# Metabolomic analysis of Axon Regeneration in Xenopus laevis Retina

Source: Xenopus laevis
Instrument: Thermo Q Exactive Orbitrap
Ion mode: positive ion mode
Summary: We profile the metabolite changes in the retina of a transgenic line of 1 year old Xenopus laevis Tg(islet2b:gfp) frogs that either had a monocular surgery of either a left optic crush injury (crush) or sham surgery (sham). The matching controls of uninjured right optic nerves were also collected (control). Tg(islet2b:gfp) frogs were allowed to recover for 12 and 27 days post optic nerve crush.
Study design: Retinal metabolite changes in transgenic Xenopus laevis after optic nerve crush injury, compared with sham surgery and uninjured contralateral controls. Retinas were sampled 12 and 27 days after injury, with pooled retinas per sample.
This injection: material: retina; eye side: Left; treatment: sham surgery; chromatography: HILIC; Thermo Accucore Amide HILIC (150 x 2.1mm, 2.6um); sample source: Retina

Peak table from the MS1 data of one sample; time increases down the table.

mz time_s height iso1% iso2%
300.2010 137 4.9e5 - -
685.3909 137 4.8e5 38 -
352.1814 137 4.7e5 20 -
432.2794 137 4.7e5 - -
344.2270 137 4.6e5 17 -
228.1015 137 4.6e5 - -
301.0746 137 4.6e5 - -
129.1022 137 4.5e5 - -
127.1230 137 4.4e5 - -
664.4612 137 4.4e5 33 -
94.0656 137 4.4e5 - -
365.1564 137 4.2e5 - -
409.1825 137 4.2e5 - -
349.1824 137 4.2e5 10 -
371.0913 137 4.2e5 25 -
256.1748 137 4.1e5 - -
314.3046 137 4.0e5 - -
453.2084 137 3.9e5 - -
224.1753 137 3.9e5 - -
608.3836 137 3.8e5 26 -
708.4876 137 3.7e5 40 3
321.1302 137 3.6e5 - -
209.1644 137 3.6e5 - -
277.1043 137 3.6e5 - -
270.2785 137 3.5e5 - -
331.2082 137 3.5e5 - -
136.1120 137 3.5e5 - -
193.1332 137 3.4e5 - -
389.1766 137 3.4e5 22 -
160.1330 137 3.4e5 - -
493.3123 137 3.3e5 18 -
119.1180 137 3.3e5 - -
158.1537 137 3.2e5 - -
359.2216 137 3.2e5 - -
460.2679 137 3.2e5 22 -
387.0861 137 3.2e5 29 -
251.1848 137 3.2e5 - -
393.2849 137 3.2e5 - -
180.1379 137 3.1e5 - -
182.1900 137 3.1e5 - -
497.2346 137 3.0e5 23 -
99.0920 137 3.0e5 - -
495.0891 137 3.0e5 28 -
729.4169 137 3.0e5 39 -
836.5204 137 3.0e5 55 -
196.1441 137 3.0e5 - -
74.0719 137 3.0e5 - -
165.1384 137 2.9e5 - -
87.0922 137 2.9e5 - -
108.0810 137 2.9e5 - -
318.2783 137 2.8e5 - -
90.9771 137 2.8e5 - -
585.2869 137 2.8e5 - -
278.0665 137 2.8e5 37 -
243.1487 137 2.8e5 - -
537.3384 137 2.7e5 29 -
473.2634 137 2.7e5 - -
509.2863 137 2.7e5 - -
541.2609 137 2.7e5 25 -
204.1955 137 2.7e5 - -
280.2993 137 2.7e5 - -
482.4040 137 2.6e5 28 -
327.1331 137 2.6e5 - -
172.1693 137 2.6e5 - -
233.0782 137 2.6e5 - -
155.1540 137 2.6e5 - -
101.1077 137 2.6e5 - -
114.1278 137 2.5e5 - -
244.2266 137 2.5e5 - -
526.4302 137 2.5e5 38 -
443.3332 137 2.5e5 - -
483.1642 137 2.5e5 33 -
220.0899 137 2.5e5 - -
438.3778 137 2.5e5 - -
140.0680 137 2.5e5 - -
196.2056 137 2.4e5 - -
421.3162 137 2.4e5 - -
368.4242 137 2.4e5 - -
229.1331 137 2.4e5 - -
318.2914 137 2.4e5 - -
503.3331 137 2.3e5 - -
114.1045 137 2.3e5 - -
228.2682 137 2.3e5 - -
773.4432 137 2.3e5 - -
195.1224 137 2.3e5 - -
109.0762 137 2.2e5 - -
122.0965 137 2.2e5 - -
173.1071 137 2.2e5 - -
374.3408 137 2.2e5 - -
629.3131 137 2.2e5 - -
330.3149 137 2.2e5 - -
226.9511 137 2.2e5 - -
375.1610 137 2.1e5 - -
174.1486 137 2.1e5 - -
156.0418 137 2.1e5 - -
570.4561 137 2.1e5 24 -
104.1053 137 2.1e5 - -
81.9884 137 2.0e5 - -
108.0577 137 2.0e5 - -
547.3595 137 2.0e5 - -
